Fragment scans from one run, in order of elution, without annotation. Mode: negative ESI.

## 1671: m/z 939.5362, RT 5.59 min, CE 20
526.190 : 0.11
527.194 : 0.13
528.184 : 0.07
541.209 : 0.36
542.211 : 0.25
543.213 : 0.17
892.537 : 0.11
893.538 : 0.08
937.541 : 0.48
939.535 : 1.00

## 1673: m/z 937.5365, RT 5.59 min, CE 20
526.191 : 0.10
527.191 : 0.05
541.208 : 0.32
542.207 : 0.16
543.212 : 0.06
612.219 : 0.05
613.225 : 0.05
891.531 : 0.07
892.531 : 0.06
937.536 : 1.00

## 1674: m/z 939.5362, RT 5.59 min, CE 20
526.190 : 0.14
527.190 : 0.13
528.191 : 0.06
541.210 : 0.31
542.217 : 0.25
543.210 : 0.18
614.231 : 0.06
892.533 : 0.12
937.535 : 0.61
939.538 : 1.00

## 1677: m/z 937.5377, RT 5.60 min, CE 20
526.188 : 0.14
527.190 : 0.08
540.201 : 0.07
541.208 : 0.31
542.215 : 0.14
543.223 : 0.05
613.233 : 0.05
891.534 : 0.08
892.532 : 0.07
937.535 : 1.00

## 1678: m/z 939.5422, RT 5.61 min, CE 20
526.182 : 0.12
527.189 : 0.13
540.203 : 0.09
541.207 : 0.27
542.212 : 0.26
543.213 : 0.15
892.541 : 0.09
893.545 : 0.07
937.538 : 0.48
939.535 : 1.00

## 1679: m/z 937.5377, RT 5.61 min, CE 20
526.193 : 0.13
540.205 : 0.06
541.213 : 0.26
542.210 : 0.14
543.204 : 0.06
612.220 : 0.05
613.226 : 0.06
891.515 : 0.06
892.519 : 0.04
937.534 : 1.00

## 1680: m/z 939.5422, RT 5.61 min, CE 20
526.188 : 0.16
527.191 : 0.10
540.207 : 0.07
541.209 : 0.27
542.206 : 0.28
543.209 : 0.18
613.227 : 0.11
892.531 : 0.13
937.535 : 0.55
939.542 : 1.00

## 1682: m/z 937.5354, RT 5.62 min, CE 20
526.187 : 0.12
527.191 : 0.07
540.202 : 0.07
541.210 : 0.34
542.216 : 0.12
543.211 : 0.05
613.237 : 0.06
891.536 : 0.08
892.530 : 0.06
937.538 : 1.00

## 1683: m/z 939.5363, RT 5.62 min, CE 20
526.196 : 0.12
527.194 : 0.11
528.186 : 0.08
541.211 : 0.27
542.213 : 0.33
543.211 : 0.10
613.237 : 0.07
893.550 : 0.13
937.535 : 0.56
939.539 : 1.00

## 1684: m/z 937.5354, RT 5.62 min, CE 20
526.188 : 0.12
527.199 : 0.05
540.198 : 0.10
541.209 : 0.30
542.209 : 0.13
612.231 : 0.04
613.222 : 0.05
891.528 : 0.08
892.524 : 0.10
937.534 : 1.00

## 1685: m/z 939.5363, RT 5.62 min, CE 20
526.185 : 0.09
527.194 : 0.13
541.212 : 0.23
542.209 : 0.30
543.200 : 0.11
613.230 : 0.08
615.232 : 0.07
892.531 : 0.07
937.535 : 0.44
939.543 : 1.00

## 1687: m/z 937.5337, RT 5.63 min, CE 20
526.184 : 0.10
527.182 : 0.06
540.195 : 0.03
541.207 : 0.23
542.211 : 0.09
612.224 : 0.04
613.235 : 0.08
891.573 : 0.03
892.524 : 0.03
937.535 : 1.00

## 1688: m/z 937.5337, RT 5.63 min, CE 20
494.576 : 0.05
526.185 : 0.08
527.195 : 0.07
540.204 : 0.05
541.209 : 0.23
542.211 : 0.12
612.229 : 0.05
892.535 : 0.05
893.539 : 0.05
937.537 : 1.00

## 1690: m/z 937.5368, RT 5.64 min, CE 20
526.189 : 0.10
527.185 : 0.08
541.212 : 0.40
542.214 : 0.17
543.202 : 0.05
612.217 : 0.04
613.218 : 0.05
891.535 : 0.08
892.560 : 0.08
937.533 : 1.00

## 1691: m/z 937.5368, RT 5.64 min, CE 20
495.208 : 0.05
526.183 : 0.17
540.209 : 0.07
541.215 : 0.31
542.221 : 0.11
543.217 : 0.04
543.344 : 0.05
612.228 : 0.06
893.522 : 0.04
937.536 : 1.00

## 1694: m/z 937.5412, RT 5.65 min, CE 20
526.196 : 0.09
527.199 : 0.07
528.198 : 0.05
540.187 : 0.08
541.217 : 0.24
542.207 : 0.12
612.226 : 0.06
614.219 : 0.04
891.513 : 0.05
937.538 : 1.00

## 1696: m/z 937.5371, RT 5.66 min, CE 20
526.193 : 0.30
527.192 : 0.25
540.212 : 0.20
541.224 : 0.40
542.168 : 0.08
542.210 : 0.33
543.213 : 0.35
614.249 : 0.09
891.526 : 0.22
937.532 : 1.00

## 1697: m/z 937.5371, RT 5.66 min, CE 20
526.180 : 0.16
539.196 : 0.03
541.214 : 0.31
541.339 : 0.04
542.206 : 0.18
543.214 : 0.05
614.218 : 0.03
615.225 : 0.04
892.537 : 0.11
937.537 : 1.00

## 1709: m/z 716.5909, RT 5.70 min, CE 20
282.240 : 0.05
314.281 : 0.07
337.349 : 0.11
338.337 : 0.04
383.353 : 0.34
587.523 : 0.08
680.607 : 1.00
680.748 : 0.09
681.607 : 0.68
682.641 : 0.13

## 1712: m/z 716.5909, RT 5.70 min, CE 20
326.203 : 0.04
337.336 : 0.11
339.149 : 0.06
383.348 : 0.36
438.391 : 0.16
505.224 : 0.08
668.880 : 0.10
680.630 : 1.00
681.616 : 0.43
716.586 : 0.04

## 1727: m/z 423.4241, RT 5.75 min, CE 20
180.746 : 0.02
181.858 : 0.02
414.823 : 0.01
423.423 : 1.00

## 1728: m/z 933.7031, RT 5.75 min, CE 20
192.008 : 0.38
466.432 : 0.16
468.026 : 0.18
542.217 : 0.14
614.244 : 0.23
716.585 : 0.13
933.696 : 1.00

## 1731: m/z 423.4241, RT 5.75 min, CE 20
423.355 : 0.01
423.419 : 1.00
423.601 : 0.09

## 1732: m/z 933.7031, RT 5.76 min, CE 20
101.023 : 0.21
397.149 : 0.04
466.396 : 0.10
636.214 : 0.05
787.426 : 0.06
870.685 : 0.06
933.700 : 1.00

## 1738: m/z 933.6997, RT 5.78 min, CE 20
437.979 : 0.05
528.198 : 0.03
543.210 : 0.04
933.702 : 1.00

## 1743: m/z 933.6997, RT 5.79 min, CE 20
277.210 : 0.08
397.146 : 0.07
475.261 : 0.07
566.200 : 0.20
871.693 : 0.06
873.752 : 0.22
916.882 : 0.08
933.705 : 1.00

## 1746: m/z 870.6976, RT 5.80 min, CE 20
101.027 : 0.13
143.035 : 0.06
179.058 : 0.11
365.372 : 0.06
367.360 : 0.04
411.382 : 0.11
466.429 : 0.50
467.419 : 0.19
709.651 : 0.07
870.695 : 1.00

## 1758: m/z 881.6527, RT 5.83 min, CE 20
152.055 : 0.84
279.233 : 0.22
314.999 : 0.19
367.364 : 0.58
381.372 : 0.33
484.959 : 0.33
797.617 : 0.57
812.604 : 1.00
822.349 : 0.22
881.661 : 0.63

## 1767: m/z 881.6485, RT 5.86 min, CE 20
240.813 : 0.61
277.212 : 0.79
797.601 : 1.00
799.452 : 0.66
820.320 : 0.58

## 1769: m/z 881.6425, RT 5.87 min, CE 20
146.008 : 0.57
156.145 : 0.51
279.230 : 0.54
535.381 : 0.57
535.414 : 0.57
836.498 : 1.00

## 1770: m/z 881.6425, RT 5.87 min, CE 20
103.000 : 0.41
178.835 : 0.40
279.177 : 0.45
279.230 : 0.38
339.327 : 0.18
354.344 : 0.28
418.282 : 0.28
465.127 : 0.55
535.391 : 0.20
881.633 : 1.00

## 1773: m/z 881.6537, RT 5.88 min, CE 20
109.960 : 0.43
192.839 : 0.79
194.172 : 0.53
241.173 : 0.87
303.874 : 0.49
517.361 : 1.00
522.099 : 0.57
716.598 : 0.51
796.566 : 0.49
797.697 : 0.47

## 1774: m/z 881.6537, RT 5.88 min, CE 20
102.938 : 1.00
146.159 : 0.55
381.381 : 0.85
675.629 : 0.55
797.638 : 0.58

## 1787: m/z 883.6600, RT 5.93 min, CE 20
102.935 : 0.11
146.966 : 0.09
173.855 : 0.09
279.242 : 0.15
381.370 : 1.00
470.786 : 0.09
517.392 : 0.12
739.662 : 0.18
786.558 : 0.14
798.670 : 0.08

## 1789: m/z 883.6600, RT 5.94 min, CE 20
109.148 : 1.00
178.840 : 0.34
329.398 : 0.39
415.213 : 0.19
721.512 : 0.38

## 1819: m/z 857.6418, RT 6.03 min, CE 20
176.848 : 0.22
353.338 : 0.61
466.921 : 0.27
467.488 : 0.31
769.558 : 0.73
857.647 : 1.00

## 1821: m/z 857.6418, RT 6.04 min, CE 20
187.158 : 1.00
520.924 : 0.64
790.647 : 0.64

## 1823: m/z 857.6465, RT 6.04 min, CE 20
195.773 : 0.57
259.707 : 0.18
320.223 : 0.21
643.507 : 0.37
657.924 : 0.18
857.650 : 1.00

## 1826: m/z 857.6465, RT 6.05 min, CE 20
259.928 : 0.18
281.243 : 1.00
507.346 : 0.12
591.517 : 0.11
857.635 : 0.85

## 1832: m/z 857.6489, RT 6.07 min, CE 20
279.225 : 1.00
771.581 : 0.48

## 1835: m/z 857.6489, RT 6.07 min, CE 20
236.848 : 0.38
279.230 : 0.57
350.022 : 0.45
450.410 : 1.00
800.963 : 0.38

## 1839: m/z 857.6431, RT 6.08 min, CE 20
256.239 : 0.23
311.292 : 0.24
628.487 : 1.00

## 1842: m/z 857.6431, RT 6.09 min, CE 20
266.594 : 0.39
279.230 : 0.28
309.318 : 1.00

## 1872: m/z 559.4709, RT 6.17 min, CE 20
123.040 : 0.04
125.019 : 0.03
285.991 : 0.04
433.435 : 0.04
449.466 : 0.03
515.480 : 0.76
516.499 : 0.91
517.481 : 0.04
541.469 : 0.02
559.465 : 1.00

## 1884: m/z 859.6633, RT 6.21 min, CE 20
210.790 : 0.16
353.337 : 0.13
681.383 : 0.24
859.673 : 1.00

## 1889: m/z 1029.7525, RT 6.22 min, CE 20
157.016 : 0.03
255.231 : 0.11
255.253 : 0.05
279.234 : 0.26
280.241 : 0.07
749.525 : 0.07
750.536 : 0.10
767.542 : 0.03
768.518 : 0.04
1029.755 : 1.00

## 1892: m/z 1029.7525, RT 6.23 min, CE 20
255.233 : 0.13
279.234 : 0.40
280.244 : 0.05
283.836 : 0.06
455.273 : 0.06
511.272 : 0.09
749.521 : 0.04
767.535 : 0.04
792.484 : 0.03
1029.751 : 1.00

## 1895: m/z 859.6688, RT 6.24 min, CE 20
279.233 : 1.00
415.903 : 0.43
623.795 : 0.28
799.569 : 0.65
801.657 : 0.29
845.822 : 0.27
859.678 : 0.61

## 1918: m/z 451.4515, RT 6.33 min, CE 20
217.236 : 0.03
404.214 : 0.02
416.144 : 0.05
451.457 : 1.00

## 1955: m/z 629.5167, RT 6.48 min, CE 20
121.029 : 0.03
125.025 : 1.00
146.143 : 0.02
149.033 : 0.03
167.039 : 0.06
503.479 : 0.02
599.501 : 0.06
612.529 : 0.09
613.481 : 0.03

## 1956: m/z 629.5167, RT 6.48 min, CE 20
123.042 : 0.06
123.056 : 0.03
125.026 : 1.00
149.027 : 0.10
167.036 : 0.07
182.838 : 0.04
503.485 : 0.39
504.506 : 0.06
619.659 : 0.11
629.524 : 0.26

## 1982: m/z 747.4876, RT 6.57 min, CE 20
101.934 : 0.10
158.974 : 0.51
160.840 : 1.00
161.846 : 0.06
162.838 : 0.67
174.062 : 0.04
658.584 : 0.04

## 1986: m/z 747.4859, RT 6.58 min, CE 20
158.983 : 0.06
160.843 : 1.00
162.842 : 0.46
173.839 : 0.32
188.080 : 0.05
245.042 : 0.05
305.198 : 0.33
403.121 : 0.06
587.500 : 0.07
644.445 : 0.11

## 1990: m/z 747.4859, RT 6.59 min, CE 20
156.921 : 0.06
158.981 : 0.06
160.843 : 1.00
162.828 : 0.05
162.844 : 0.19
207.945 : 0.04
277.912 : 0.13
281.242 : 0.04
424.435 : 0.11
588.519 : 0.03

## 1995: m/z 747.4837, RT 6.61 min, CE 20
100.938 : 0.25
158.982 : 0.14
160.840 : 1.00
161.027 : 0.47
162.839 : 0.23
162.892 : 0.08
657.456 : 0.08

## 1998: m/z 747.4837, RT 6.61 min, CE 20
100.939 : 0.16
160.844 : 1.00
162.828 : 0.66
162.842 : 0.28
229.883 : 0.14
346.080 : 0.12
459.998 : 0.11
469.220 : 0.14

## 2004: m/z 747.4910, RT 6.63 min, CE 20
158.973 : 0.24
160.844 : 1.00
162.841 : 0.13
162.906 : 0.19
588.506 : 0.17
617.395 : 0.22
688.446 : 0.21
690.501 : 0.67

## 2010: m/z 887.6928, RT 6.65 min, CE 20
127.028 : 0.92
129.902 : 0.80
826.514 : 1.00

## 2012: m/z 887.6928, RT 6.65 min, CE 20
254.940 : 0.59
318.965 : 0.46
326.263 : 1.00
887.690 : 0.67

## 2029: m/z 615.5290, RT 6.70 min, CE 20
479.478 : 1.00
480.484 : 0.17
481.502 : 0.07
569.534 : 0.03
571.545 : 0.19
571.605 : 0.03
572.553 : 0.13
615.531 : 0.39

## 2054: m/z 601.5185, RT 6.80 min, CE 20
125.027 : 0.03
491.506 : 0.02
516.503 : 0.02
557.530 : 0.33
558.532 : 0.10
559.515 : 0.01
559.551 : 0.02
583.529 : 0.01
584.527 : 0.01
601.524 : 1.00

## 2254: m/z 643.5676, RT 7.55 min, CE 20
356.006 : 0.01
406.819 : 0.01
487.294 : 0.04
557.571 : 0.02
599.582 : 0.24
599.884 : 0.01
600.581 : 0.04
601.560 : 0.01
602.638 : 0.02
643.571 : 1.00

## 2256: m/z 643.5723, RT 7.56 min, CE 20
122.039 : 0.01
179.044 : 0.03
557.550 : 0.04
559.561 : 0.02
599.575 : 0.14
600.577 : 0.05
625.505 : 0.03
632.652 : 0.01
633.157 : 0.10
643.575 : 1.00

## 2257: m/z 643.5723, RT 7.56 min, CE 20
387.224 : 0.01
507.499 : 0.02
558.583 : 0.01
560.551 : 0.11
599.576 : 0.10
600.562 : 0.03
600.593 : 0.04
602.590 : 0.01
602.624 : 0.02
643.567 : 1.00

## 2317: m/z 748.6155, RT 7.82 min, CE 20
149.053 : 0.04
149.071 : 0.04
162.069 : 0.03
174.071 : 0.03
188.085 : 0.05
203.105 : 0.03
339.220 : 0.03
544.426 : 0.03
733.611 : 0.03
748.619 : 1.00

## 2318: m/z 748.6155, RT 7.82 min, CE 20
149.065 : 0.07
188.080 : 0.03
188.091 : 0.03
202.104 : 0.05
256.141 : 0.02
256.162 : 0.03
271.174 : 0.04
272.167 : 0.04
407.303 : 0.03
748.611 : 1.00

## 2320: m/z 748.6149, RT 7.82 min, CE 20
145.093 : 0.03
149.059 : 0.09
149.068 : 0.03
150.063 : 0.05
188.082 : 0.04
202.099 : 0.07
253.226 : 0.02
339.229 : 0.02
359.857 : 0.04
748.613 : 1.00

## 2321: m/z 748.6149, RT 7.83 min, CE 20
149.055 : 0.06
188.085 : 0.04
189.087 : 0.02
202.100 : 0.06
203.109 : 0.05
256.141 : 0.03
270.137 : 0.01
271.172 : 0.03
476.369 : 0.02
748.612 : 1.00

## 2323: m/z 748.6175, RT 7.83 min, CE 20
149.062 : 0.04
150.068 : 0.04
188.083 : 0.07
189.100 : 0.03
340.241 : 0.06
392.271 : 0.02
407.295 : 0.02
408.293 : 0.04
476.365 : 0.02
748.615 : 1.00

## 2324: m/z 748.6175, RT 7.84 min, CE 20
149.065 : 0.11
188.087 : 0.01
189.087 : 0.04
202.108 : 0.03
203.094 : 0.02
256.146 : 0.08
261.132 : 0.01
460.341 : 0.01
475.337 : 0.01
748.622 : 1.00

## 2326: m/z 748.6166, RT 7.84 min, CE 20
149.062 : 0.04
150.067 : 0.02
189.099 : 0.03
202.104 : 0.03
203.100 : 0.01
263.074 : 0.01
271.167 : 0.02
541.400 : 0.01
596.496 : 0.01
748.612 : 1.00

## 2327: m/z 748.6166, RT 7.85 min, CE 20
149.059 : 0.05
163.073 : 0.02
188.083 : 0.19
203.108 : 0.04
256.145 : 0.07
271.175 : 0.03
392.273 : 0.03
460.325 : 0.02
543.401 : 0.07
748.619 : 1.00

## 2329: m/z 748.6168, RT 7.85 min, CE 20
149.061 : 0.07
188.087 : 0.07
202.100 : 0.09
203.107 : 0.05
271.174 : 0.04
309.189 : 0.03
339.235 : 0.03
392.288 : 0.03
407.307 : 0.03
748.614 : 1.00

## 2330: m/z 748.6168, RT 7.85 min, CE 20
149.060 : 0.10
161.138 : 0.05
188.084 : 0.07
189.080 : 0.03
190.091 : 0.02
202.093 : 0.02
256.148 : 0.04
271.170 : 0.03
477.367 : 0.02
748.618 : 1.00

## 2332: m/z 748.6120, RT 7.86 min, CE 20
136.056 : 0.03
149.059 : 0.11
162.069 : 0.03
173.055 : 0.03
174.063 : 0.06
188.083 : 0.11
202.105 : 0.10
256.142 : 0.03
680.569 : 0.03
748.610 : 1.00

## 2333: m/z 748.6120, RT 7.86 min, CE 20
149.060 : 0.15
188.088 : 0.06
202.104 : 0.05
203.106 : 0.02
204.099 : 0.03
256.136 : 0.05
271.169 : 0.02
272.156 : 0.04
475.339 : 0.07
748.616 : 1.00

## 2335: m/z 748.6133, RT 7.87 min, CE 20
149.053 : 0.02
149.065 : 0.05
188.082 : 0.04
202.107 : 0.05
256.152 : 0.13
325.212 : 0.03
339.228 : 0.02
406.285 : 0.02
407.304 : 0.02
748.618 : 1.00

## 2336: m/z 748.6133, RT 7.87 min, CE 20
149.062 : 0.07
188.085 : 0.03
189.092 : 0.03
203.107 : 0.02
214.090 : 0.03
256.138 : 0.03
271.180 : 0.03
407.286 : 0.02
475.337 : 0.03
748.618 : 1.00

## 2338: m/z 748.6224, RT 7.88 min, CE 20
149.059 : 0.02
149.067 : 0.04
150.072 : 0.02
188.083 : 0.04
340.239 : 0.03
341.250 : 0.04
392.309 : 0.02
408.305 : 0.03
747.011 : 0.02
748.616 : 1.00

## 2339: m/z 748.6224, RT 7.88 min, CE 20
137.056 : 0.02
149.058 : 0.10
151.058 : 0.06
188.090 : 0.05
202.102 : 0.02
203.109 : 0.11
339.240 : 0.04
407.303 : 0.02
460.326 : 0.02
748.621 : 1.00

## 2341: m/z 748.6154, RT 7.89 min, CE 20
146.964 : 0.04
149.062 : 0.10
162.072 : 0.03
188.084 : 0.09
202.097 : 0.02
203.114 : 0.04
256.141 : 0.03
271.178 : 0.04
410.840 : 0.02
748.621 : 1.00

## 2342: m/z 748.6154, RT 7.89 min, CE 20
149.062 : 0.09
188.086 : 0.07
189.087 : 0.06
203.110 : 0.03
256.144 : 0.03
256.167 : 0.02
271.169 : 0.02
279.221 : 0.02
735.607 : 0.04
748.625 : 1.00

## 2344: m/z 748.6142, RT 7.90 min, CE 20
188.088 : 0.06
188.220 : 0.08
202.095 : 0.03
256.137 : 0.03
256.150 : 0.03
324.213 : 0.03
339.245 : 0.06
558.451 : 0.02
679.540 : 0.03
748.621 : 1.00

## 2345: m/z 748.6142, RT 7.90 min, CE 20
136.050 : 0.07
149.061 : 0.04
174.063 : 0.03
188.087 : 0.02
189.087 : 0.02
256.147 : 0.03
257.148 : 0.04
407.296 : 0.10
475.350 : 0.01
748.622 : 1.00

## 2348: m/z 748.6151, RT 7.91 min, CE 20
149.060 : 0.12
188.080 : 0.14
189.091 : 0.03
204.120 : 0.03
241.130 : 0.03
272.189 : 0.05
475.343 : 0.03
614.481 : 0.18
742.679 : 0.03
748.623 : 1.00

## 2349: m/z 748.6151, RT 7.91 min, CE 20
135.048 : 0.03
149.068 : 0.04
150.070 : 0.04
151.061 : 0.03
188.086 : 0.03
189.088 : 0.03
202.095 : 0.09
256.144 : 0.12
475.364 : 0.02
748.611 : 1.00

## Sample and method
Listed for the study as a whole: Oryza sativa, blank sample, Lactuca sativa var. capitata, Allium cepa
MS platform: Waters Xevo G2 Q-Tof
Sample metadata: growth med: soil (promix and vermiculite); organism: Arachis hypogaea; tissue: leaf, stem
Study: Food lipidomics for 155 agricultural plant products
